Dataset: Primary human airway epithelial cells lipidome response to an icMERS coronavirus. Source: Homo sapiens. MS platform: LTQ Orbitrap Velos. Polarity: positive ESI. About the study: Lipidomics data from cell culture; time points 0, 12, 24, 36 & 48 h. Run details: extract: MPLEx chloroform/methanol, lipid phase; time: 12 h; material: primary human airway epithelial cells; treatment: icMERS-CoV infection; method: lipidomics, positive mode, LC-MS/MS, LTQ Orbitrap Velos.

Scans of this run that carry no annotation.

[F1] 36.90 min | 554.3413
207.0494 999
519.3265 516
221.0664 226
537.4010 161
325.1404 140
441.2365 124
536.5203 84
311.1877 82
235.1770 54
518.5052 49
129.0694 47
117.0480 45
415.3318 33
535.5140 32
207.8308 21
233.0788 20
297.2950 17
413.3385 17

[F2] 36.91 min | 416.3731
371.3829 999
398.4202 167
399.3804 94
381.3408 44
397.4343 30
259.2745 18
358.3812 17
356.3607 16
178.0977 13
384.4433 13
295.3282 13
329.0918 12
328.2328 12
369.4518 11
193.1119 10
325.3932 10

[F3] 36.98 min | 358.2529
358.2525 999
120.0807 8

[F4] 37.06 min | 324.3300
282.3175 999
307.3043 814
289.3390 309
240.2713 276
306.2999 233
212.2047 213
226.2477 173
268.3352 123
170.2019 54
184.1968 51
232.1054 40
123.0903 39
239.2356 38
222.2547 38
221.2343 35
249.2793 34
289.9767 34
280.1859 31

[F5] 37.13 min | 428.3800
98.9842 999
208.9519 143
359.0251 122
95.0855 79
309.2725 77
152.8420 74
178.0222 63
93.8961 60
165.9803 59
99.9879 52

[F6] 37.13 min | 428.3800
318.9688 999
410.3451 735
341.0982 570
411.3378 471
270.2539 291
372.2828 194
355.3614 154
370.3895 149
343.2496 98
316.3723 89
310.3325 78
311.3118 69
371.2885 68
354.3947 67
309.2547 65
325.3119 62
190.0964 59
384.3619 57

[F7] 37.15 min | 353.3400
335.3369 999
191.1619 127
336.3343 86
149.1818 82
151.0695 71
123.0830 63
109.1116 63
97.1238 60
125.1162 58
233.2691 55
209.1294 52
193.2343 49
137.1618 48
265.2267 48
165.1746 47
297.3655 41
269.3062 38
205.2524 36

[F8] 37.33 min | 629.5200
517.4858 999
431.4174 204
543.5030 173
487.4743 75
475.4644 59
461.3775 43
364.3414 37
599.5779 28
518.5694 24
611.5575 13
573.5738 13
500.4955 13
614.6214 12
390.3404 10
556.5672 10

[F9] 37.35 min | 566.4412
548.5332 999
549.4581 781
369.4207 568
530.2870 404
531.4616 335
508.4471 196
207.2071 163
506.4234 153
481.3184 141
547.8594 117
503.5923 112
366.4221 100
509.4295 93
557.8855 81
482.2204 74
446.3977 72
435.1769 71
254.0915 70

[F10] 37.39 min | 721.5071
606.6511 999
703.6705 915
597.5897 623
623.6246 503
184.1137 476
704.5831 467
571.5325 405
661.6409 314
663.4922 255
537.9639 220
685.7646 213
678.5594 201
662.4369 196
645.6686 192
605.6452 183
601.4485 154
341.3523 151
617.5001 150

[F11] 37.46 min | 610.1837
355.0696 999
285.0094 264
221.0840 238
299.0615 216
239.0946 163
149.0447 150
281.0508 118
415.0360 101
400.9845 91
418.9948 82
167.0551 58
344.9763 46
225.0429 27
489.0563 24
266.9985 23
373.0812 19
371.1005 11
268.9766 11

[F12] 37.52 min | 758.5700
184.0323 999
503.2488 390
280.9698 369
429.2036 269
740.5862 145
741.5927 93
504.1877 90
699.5725 63
341.0713 47
430.2600 44
355.1575 42
299.0948 39
617.5870 37
502.4467 34
415.1074 31
673.4016 30
282.0258 30
715.4299 24

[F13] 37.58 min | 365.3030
347.4128 999
305.2060 124
267.3267 123
239.2641 104
309.3506 103
281.3444 100
337.3996 99
348.2637 99
211.2264 95
319.3663 87
123.1070 81
277.2563 81
295.2798 81
323.3192 80
291.3199 79
165.1684 77
179.1169 76
221.2629 69

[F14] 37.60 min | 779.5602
761.5336 999
681.7461 664
721.6792 462
719.6792 416
720.7526 376
762.7885 291
451.3833 189
743.5490 178
659.6781 169
695.3711 145
716.7598 139
184.1292 135
497.5370 134
655.7358 128
736.6788 123
660.4739 119
544.8079 118
662.4929 114

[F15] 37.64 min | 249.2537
132.1192 999
118.0991 241
231.2152 121
207.1103 37
232.1338 33
145.1888 19
161.1776 15
179.2229 15
109.1483 14
123.1422 13
165.1449 12
213.2253 12
135.1299 11
133.0633 10

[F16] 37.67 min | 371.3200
259.1596 999
241.2174 248
128.9916 217
147.0043 210
353.3950 159
355.1514 49
110.9990 43
335.3842 17
245.2000 14
315.3018 11
336.4143 10

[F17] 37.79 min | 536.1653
299.0616 999
281.0510 549
149.0448 468
415.0362 442
344.9759 201
167.0554 190
359.0282 177
223.0635 97
221.0840 93
117.0698 85
341.0173 79
239.0946 65
326.9651 43
225.0427 37
91.0541 36
503.1061 33
355.0703 22
147.0652 18

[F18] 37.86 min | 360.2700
240.2456 999
239.2727 650
342.3275 100
105.0843 97
343.2503 70
95.1200 54
123.1081 50
221.2287 46
106.0556 45
125.0999 45
137.1699 43
97.1041 43
151.1942 29
111.0710 27
109.1092 25
152.1572 21
81.0526 19
139.1662 18

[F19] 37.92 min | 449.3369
431.4348 999
413.4018 95
389.3430 69
432.3984 69
433.2227 58
391.4422 55
387.4713 46
393.4200 46
123.1338 41
388.3295 38
440.9488 36
193.1737 32
419.9927 32
192.2002 29
329.2281 27
349.2289 27
390.3823 26
307.2161 24

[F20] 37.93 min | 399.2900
299.1791 999
381.3541 673
380.3995 175
353.3832 156
255.1859 140
352.4163 137
207.1663 82
199.0686 77
340.3344 69
343.2949 53
363.3306 51
273.2005 50
339.2835 46
341.3339 46
269.2619 39
299.9199 35
337.3891 34
382.4365 34

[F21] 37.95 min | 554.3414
207.1330 999
519.4042 613
221.0921 221
537.4393 219
536.5114 163
441.3527 117
518.7794 92
325.1622 80
311.2616 69
535.6056 62
117.0679 57
129.0047 52
235.1173 47
496.4202 33
415.3028 24
233.1939 20
363.3384 19
413.3979 18

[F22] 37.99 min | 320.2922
302.2472 999
301.3087 471
303.1360 465
284.3056 247
274.0448 234
236.2208 201
278.1315 140
283.2037 130
207.1034 125
250.3112 124
260.1725 124
285.1665 122
194.2317 110
292.2929 99
188.0713 91
249.1772 91
164.1012 83
286.1805 78

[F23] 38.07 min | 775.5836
757.5746 999
399.3576 355
184.1312 273
478.3199 228
655.6136 171
758.7355 141
715.6478 128
717.7914 124
739.4440 118
716.7966 110
590.6222 108
740.6859 100
732.7688 96
436.3692 73
691.5438 71
690.4941 68
400.4015 62
677.7721 58

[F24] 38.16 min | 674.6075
657.4543 999
656.5214 923
594.3237 664
619.4790 475
611.3232 277
639.5548 260
184.0772 178
630.5129 177
533.5922 150
554.4449 144
618.3963 130
489.5397 127
614.3724 126
615.5164 120
589.4342 113
590.2269 107
517.3656 107
638.4120 106

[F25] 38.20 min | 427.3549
269.1626 999
409.3861 470
315.2886 381
185.0905 210
287.1884 182
297.0348 162
410.3732 152
367.1787 128
349.2847 102
129.0117 100
369.3363 91
329.3755 91
371.2881 82
295.1116 82
408.7669 79
353.2775 61
283.1990 59
381.3749 59

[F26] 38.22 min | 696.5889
599.6450 999
678.5209 725
679.5661 684
399.3744 634
640.4999 283
598.7097 256
636.4916 214
577.5534 210
638.5248 195
611.3136 185
320.3094 179
623.4717 160
576.5032 143
567.3057 141
609.4897 129
511.5800 112
664.5754 107
555.4733 105

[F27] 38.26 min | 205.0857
149.1499 999
187.1286 750
159.0466 280
177.2207 274
109.0830 160
144.0894 138
188.1247 116
186.2075 114
147.1481 111
163.1190 86
198.0135 58
194.9474 56
143.0593 54
131.0793 41
148.1646 24
137.0984 24

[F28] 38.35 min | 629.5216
629.5223 999
517.3975 365
431.3367 186
543.4612 75
475.3994 70
487.3986 25
461.3344 23
363.2741 17
614.4996 14
500.4053 12
557.4776 9
98.0965 7
556.4702 7
444.3450 6
364.2820 6
388.2809 6
362.2658 5

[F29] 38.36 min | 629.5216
517.4468 999
431.3721 205
543.5332 149
487.4560 87
475.4710 45
461.3763 43
364.3381 39
518.1165 37
599.6848 18
500.5045 16
573.5049 16
614.5683 14
557.5468 12
476.5632 10
611.5770 10

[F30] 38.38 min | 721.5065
184.1181 999
703.6814 918
606.6202 483
704.6576 444
702.9922 416
597.6238 363
663.5468 359
623.6133 337
661.5702 286
601.5414 203
660.6313 203
589.4501 199
665.6775 175
636.5482 173
633.5997 159
437.3347 153
345.3094 147
645.5300 146
